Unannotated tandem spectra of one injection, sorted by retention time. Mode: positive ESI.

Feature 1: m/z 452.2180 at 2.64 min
452.2184 999
394.2128 87
393.2085 498

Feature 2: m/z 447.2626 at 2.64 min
447.2622 123
430.2339 218
429.2325 999
393.2101 246
191.0916 87
177.1111 144
147.0642 90
133.0844 335
103.0375 319
89.0586 275

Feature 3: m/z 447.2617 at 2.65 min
447.2628 78
430.2343 233
429.2327 999
393.2073 320
177.1111 127
147.0639 68
133.0852 241
103.0375 390
89.0592 239
87.0427 103

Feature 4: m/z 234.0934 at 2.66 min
234.0938 999
227.0669 98
207.0528 189
205.0902 584
189.0426 158
183.0802 163
161.0619 484
146.0385 91
145.0162 179
126.0427 161

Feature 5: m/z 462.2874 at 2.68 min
460.2389 537
459.2297 349
444.2260 382
443.2227 422
407.1864 804
397.2017 302
349.1919 322
133.0826 617
103.0384 999
89.0583 490

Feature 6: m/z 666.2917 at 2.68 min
585.3126 57
585.2825 52
571.3163 153
570.3216 288
569.3179 999
548.9435 58
533.3961 52
503.3106 50
405.2248 57
396.0482 52

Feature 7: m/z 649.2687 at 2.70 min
649.2769 104
573.4942 95
571.3121 140
570.3398 131
569.3153 999
569.2383 127
569.1660 91
504.0803 95
371.0863 166
113.0620 150

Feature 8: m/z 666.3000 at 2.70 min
583.2883 83
570.3130 204
569.3154 999
423.0016 65
371.3817 71
321.1196 95
310.1289 71
271.0471 65
233.0673 81
230.9896 69

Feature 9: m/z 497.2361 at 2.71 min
497.2365 504
495.2403 999

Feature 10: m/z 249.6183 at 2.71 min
233.0683 476
227.1028 999
207.0529 347
205.0912 309
189.0407 355
183.0765 220
174.0726 138
163.0273 222
161.0651 253
145.0159 225

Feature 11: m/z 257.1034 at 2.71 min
257.1019 999
249.0431 206
235.0868 233
205.0126 304
204.0750 361
182.0575 329
160.0440 416
147.0370 439
138.0314 556
133.0853 217

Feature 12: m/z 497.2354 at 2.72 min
497.2350 428
495.2410 999
437.2333 21
363.1562 13

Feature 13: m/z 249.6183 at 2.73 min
233.0705 317
227.1029 999
207.0531 455
205.0898 450
196.0864 179
189.0425 304
183.0783 177
163.0268 238
161.0646 259
145.0166 316

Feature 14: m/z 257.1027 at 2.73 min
257.1013 999
205.0119 140
204.0723 334
182.0589 343
161.0628 151
160.9908 246
160.0437 235
152.0602 199
147.0363 746
138.0326 374

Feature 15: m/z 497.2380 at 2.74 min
497.2401 128
495.2408 999
438.2386 28
437.2338 114

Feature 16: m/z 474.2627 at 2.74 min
460.2832 137
459.2795 999
415.2516 40
221.1368 63
177.1109 235
133.0850 511
131.0700 39
103.0371 148
89.0583 460
87.0427 50

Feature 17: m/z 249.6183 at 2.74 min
233.0657 375
228.1060 118
227.1030 999
207.0541 326
205.0860 310
196.0849 173
189.0412 239
183.0766 298
161.0643 271
145.0164 191

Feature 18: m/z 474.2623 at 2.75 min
460.2828 155
459.2784 999
265.1641 72
221.1362 114
191.0914 72
177.1108 300
133.0846 658
103.0376 363
89.0583 615
87.0421 103

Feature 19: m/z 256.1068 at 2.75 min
256.1056 999
227.1024 171
205.0895 354
177.0447 190
161.0619 225
152.0603 220
147.0341 195
145.0139 193
139.0501 147
138.0337 163

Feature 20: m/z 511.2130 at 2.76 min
511.2143 472
509.2206 999
509.1615 34
503.2392 15
452.2185 59
451.2205 74
450.4580 15
393.2071 17
233.0711 27
189.0448 18

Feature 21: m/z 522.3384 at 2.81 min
522.3362 51
520.3325 937
504.3098 223
503.3060 999
271.1296 59
265.1635 45
221.1373 68
177.1113 229
133.0849 460
89.0585 474

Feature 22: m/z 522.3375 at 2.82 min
522.3380 67
520.3328 935
505.3134 43
504.3090 226
503.3059 999
271.1298 46
221.1372 66
177.1108 221
133.0847 503
89.0585 486

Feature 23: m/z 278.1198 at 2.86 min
278.1190 999
269.1158 141
256.1111 146
233.0688 136
218.0960 156
212.0721 119
205.0894 181
183.0734 114
181.0652 117
111.0403 109

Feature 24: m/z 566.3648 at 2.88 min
566.3671 50
564.3587 999
549.3373 33
548.3353 175
547.3324 652
265.1637 35
221.1371 46
177.1111 151
133.0848 371
89.0583 422

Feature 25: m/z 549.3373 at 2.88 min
549.3357 61
547.3323 999
503.3049 65
265.1634 104
221.1381 170
177.1107 499
134.0878 68
133.0847 903
89.0584 793
87.0427 76

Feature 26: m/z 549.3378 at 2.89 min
547.3312 999
503.3049 56
265.1631 105
221.1369 177
177.1110 506
134.0875 64
133.0845 953
131.0685 63
89.0584 858
87.0427 89

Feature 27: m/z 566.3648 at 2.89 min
566.3655 50
564.3583 999
549.3367 36
548.3358 161
547.3317 659
293.1430 47
221.1377 46
177.1113 149
133.0845 374
89.0584 356

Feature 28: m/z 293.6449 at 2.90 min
277.0958 485
271.1290 999
251.0772 481
249.1168 310
233.0702 473
218.0992 280
207.0517 431
189.0427 325
163.0284 317
145.0159 219

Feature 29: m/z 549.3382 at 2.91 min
547.3323 999
309.1906 74
265.1644 90
221.1371 163
177.1109 519
175.0952 53
133.0845 912
131.0679 59
89.0584 859
87.0430 79

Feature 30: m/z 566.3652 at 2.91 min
566.3637 69
564.3582 999
549.3369 48
548.3348 182
547.3320 647
221.1366 31
177.1110 157
134.0874 30
133.0848 417
89.0583 384

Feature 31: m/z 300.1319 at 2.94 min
300.1310 999
265.0548 103
247.1061 97
227.1040 105
225.0787 117
207.0576 155
185.0726 97
152.0581 105
133.0293 103
89.0581 155

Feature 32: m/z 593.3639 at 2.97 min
591.3585 999
353.2173 57
309.1892 61
265.1625 106
221.1371 154
177.1111 448
133.0846 728
131.0690 56
89.0585 661
87.0429 60

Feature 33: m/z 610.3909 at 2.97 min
610.3893 62
608.3859 999
593.3653 29
592.3609 150
591.3598 475
221.1368 31
177.1115 125
133.0850 281
89.0584 278
87.0427 30

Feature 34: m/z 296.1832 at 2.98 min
221.1411 95
178.1058 82
177.1120 282
155.0980 252
133.0857 999
124.0761 158
102.0675 150
90.0652 77
89.0582 825
80.0533 106

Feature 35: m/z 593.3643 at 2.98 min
593.3649 77
591.3586 999
309.1899 78
265.1642 92
221.1388 129
177.1110 412
134.0879 56
133.0847 744
89.0585 698
87.0427 63

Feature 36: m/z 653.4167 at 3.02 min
653.4149 948
637.3932 80
636.3876 215
635.3837 999
221.1382 100
177.1112 309
133.0846 958
131.0687 112
89.0584 850
87.0423 126

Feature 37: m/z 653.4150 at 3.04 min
653.4145 999
637.3864 72
636.3893 301
635.3855 857
221.1385 97
177.1113 358
134.0881 70
133.0850 982
89.0584 988
87.0425 102

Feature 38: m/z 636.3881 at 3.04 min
636.3876 379
353.2148 77
309.1910 108
265.1642 113
221.1375 169
177.1110 462
134.0888 71
133.0845 999
89.0584 887
87.0424 117

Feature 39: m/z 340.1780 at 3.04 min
340.1780 999
338.6670 24
338.1722 21
337.6744 12
334.8970 6
329.6849 6
290.0394 6
177.1069 7
133.0834 11
89.0589 26

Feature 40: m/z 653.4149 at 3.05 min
653.4160 999
636.3902 283
635.3855 782
221.1387 70
177.1111 341
134.0880 69
133.0851 923
131.0694 82
89.0587 960
87.0417 80

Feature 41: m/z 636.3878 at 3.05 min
636.3894 525
353.2159 112
309.1885 99
265.1624 143
221.1361 202
177.1116 676
133.0846 971
131.0684 82
89.0584 999
87.0425 126

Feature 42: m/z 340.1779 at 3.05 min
340.1776 999
338.6743 9
338.1749 32
325.1896 8
315.6602 15
188.1016 15
167.0930 9
166.0823 8
133.0801 8
89.0602 8

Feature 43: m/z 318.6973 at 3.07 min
199.1255 208
177.1122 437
155.0990 459
146.0949 148
142.0972 122
133.0856 937
124.0775 189
102.0681 354
89.0582 999
80.0517 165

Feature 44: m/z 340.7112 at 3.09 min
221.1367 90
177.1117 289
155.0985 195
146.0933 52
133.0846 821
124.0798 166
102.0658 197
89.0583 999
87.0427 67
80.0534 173

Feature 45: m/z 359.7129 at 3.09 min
351.2000 532
337.1679 354
218.0968 221
210.1137 390
188.1023 418
177.1129 225
166.0877 647
144.0750 477
133.0845 698
89.0583 999

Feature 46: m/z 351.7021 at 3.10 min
351.7032 63
221.1378 110
210.1152 104
188.1031 308
177.1101 233
166.0892 475
144.0759 613
133.0846 513
122.0648 50
89.0580 999

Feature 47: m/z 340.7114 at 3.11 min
221.1362 88
199.1234 74
177.1108 428
155.0989 212
146.0919 164
133.0849 817
124.0801 143
102.0669 261
89.0582 999
80.0533 255

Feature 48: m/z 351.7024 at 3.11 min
221.1352 83
210.1151 104
188.1026 525
177.1097 138
166.0892 546
144.0759 617
133.0846 652
90.0629 66
89.0578 999
87.0417 68

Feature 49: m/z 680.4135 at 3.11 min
680.4171 499
353.2188 80
265.1642 102
221.1387 187
177.1111 538
175.0967 134
133.0848 916
131.0677 81
89.0581 999
87.0428 138

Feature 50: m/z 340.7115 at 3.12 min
199.1242 143
177.1106 402
155.0986 241
146.0906 73
133.0848 999
124.0808 278
102.0663 449
89.0578 861
87.0416 89
80.0526 137

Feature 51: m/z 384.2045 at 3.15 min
384.2038 999
382.1929 37
381.6948 51
373.2130 29
210.1147 29
188.1013 40
166.0901 34
144.0748 32
133.0853 54
89.0581 68

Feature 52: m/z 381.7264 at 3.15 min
373.2119 484
233.0674 262
232.1298 336
210.1162 228
188.1024 665
177.1108 458
166.0900 397
144.0762 520
133.0850 621
89.0580 999

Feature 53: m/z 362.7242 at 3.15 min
199.1248 85
177.1109 412
155.0982 222
146.0923 73
133.0846 927
124.0793 189
102.0664 290
89.0581 999
87.0423 83
80.0526 182

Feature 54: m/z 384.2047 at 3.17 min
384.2050 999
382.1961 30
381.6991 54
373.7160 20
188.0998 27
177.1122 30
166.0881 23
144.0768 37
133.0842 55
89.0582 59

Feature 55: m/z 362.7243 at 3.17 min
221.1394 108
199.1239 70
177.1112 499
155.0978 274
146.0920 124
133.0847 835
124.0801 214
102.0655 218
89.0583 999
80.0529 138

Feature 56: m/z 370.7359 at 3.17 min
221.1383 185
199.1235 125
177.1106 627
166.0897 190
155.0962 195
144.0764 207
133.0850 941
131.0658 89
102.0674 107
89.0583 999

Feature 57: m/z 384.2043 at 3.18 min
384.2046 999
382.1997 70
381.6971 42
373.7185 21
373.2132 22
232.1287 22
166.0905 51
103.0343 24
89.0584 89
87.0417 29

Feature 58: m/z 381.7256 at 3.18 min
373.2171 253
232.1266 270
210.1156 196
188.1029 368
177.1123 292
166.0897 452
144.0732 190
133.0852 622
103.0385 229
89.0585 999

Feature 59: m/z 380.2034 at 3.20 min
221.1380 269
210.1162 776
195.0923 406
188.1007 472
177.1097 538
173.0761 599
133.0839 760
90.0616 330
89.0575 999
87.0458 254

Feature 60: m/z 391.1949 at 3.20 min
391.1942 999
221.1431 66
199.1213 64
178.1159 56
177.1121 140
173.0818 72
155.0998 128
133.0849 388
89.0583 197
80.0525 107

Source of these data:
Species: Homo sapiens
Instrument: maXis
Study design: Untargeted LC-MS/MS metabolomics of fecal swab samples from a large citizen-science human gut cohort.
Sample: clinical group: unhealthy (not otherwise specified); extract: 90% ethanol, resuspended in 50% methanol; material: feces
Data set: AmericanGut3K dataset
